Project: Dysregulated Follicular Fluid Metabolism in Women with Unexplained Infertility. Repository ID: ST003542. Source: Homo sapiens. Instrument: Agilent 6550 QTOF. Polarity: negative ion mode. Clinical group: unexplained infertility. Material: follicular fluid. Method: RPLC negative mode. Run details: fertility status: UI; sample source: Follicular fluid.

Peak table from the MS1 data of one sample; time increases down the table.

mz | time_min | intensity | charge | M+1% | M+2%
449.1714 | 6.54 | 2.9e3 | 1 | 36 | -
624.3377 | 6.54 | 2.1e3 | - | - | -
418.9991 | 6.54 | 2.0e3 | - | - | -
547.0311 | 6.54 | 1.6e3 | - | - | -
421.0026 | 6.54 | 1.6e3 | - | - | -
493.2401 | 6.54 | 1.6e3 | - | - | -
230.9870 | 6.54 | 1.4e3 | - | - | -
603.3202 | 6.54 | 1.3e3 | - | - | -
557.0144 | 6.54 | 1.0e3 | - | - | -
480.0672 | 6.54 | 1.0e3 | - | - | -
526.2093 | 6.54 | 8.3e2 | - | - | -
169.0119 | 6.54 | 6.1e2 | - | - | -
539.0189 | 6.58 | 1.7e3 | - | - | -
506.2632 | 6.58 | 1.6e3 | - | - | -
934.5907 | 6.58 | 1.5e3 | - | - | -
531.0142 | 6.58 | 1.5e3 | - | - | -
300.9962 | 6.58 | 1.4e3 | - | - | -
424.9955 | 6.58 | 1.4e3 | - | - | -
503.0092 | 6.58 | 1.3e3 | - | - | -
210.9977 | 6.58 | 9.7e2 | - | - | -
160.9151 | 6.58 | 9.0e2 | - | - | -
407.1372 | 6.58 | 8.6e2 | - | - | -
818.4860 | 6.58 | 8.6e2 | - | - | -
455.2265 | 6.62 | 2.7e3 | 1 | 35 | -
351.0009 | 6.62 | 1.8e3 | - | - | -
159.8445 | 6.62 | 1.1e3 | - | - | -
421.2104 | 6.62 | 1.1e3 | - | - | -
269.1744 | 6.62 | 8.0e2 | - | - | -
605.0104 | 6.62 | 7.9e2 | - | - | -
143.8861 | 6.62 | 7.6e2 | - | - | -
625.0109 | 6.62 | 6.2e2 | - | - | -
468.2646 | 6.62 | 5.7e2 | - | - | -
583.2726 | 6.66 | 3.0e3 | 1 | 32 | -
132.8854 | 6.66 | 2.3e3 | - | - | -
406.9953 | 6.66 | 2.0e3 | - | - | -
443.2201 | 6.66 | 1.8e3 | - | - | -
431.2273 | 6.66 | 1.1e3 | - | - | -
288.9980 | 6.66 | 1.1e3 | - | - | -
423.2082 | 6.66 | 7.4e2 | - | - | -
483.0735 | 6.72 | 2.4e3 | - | - | -
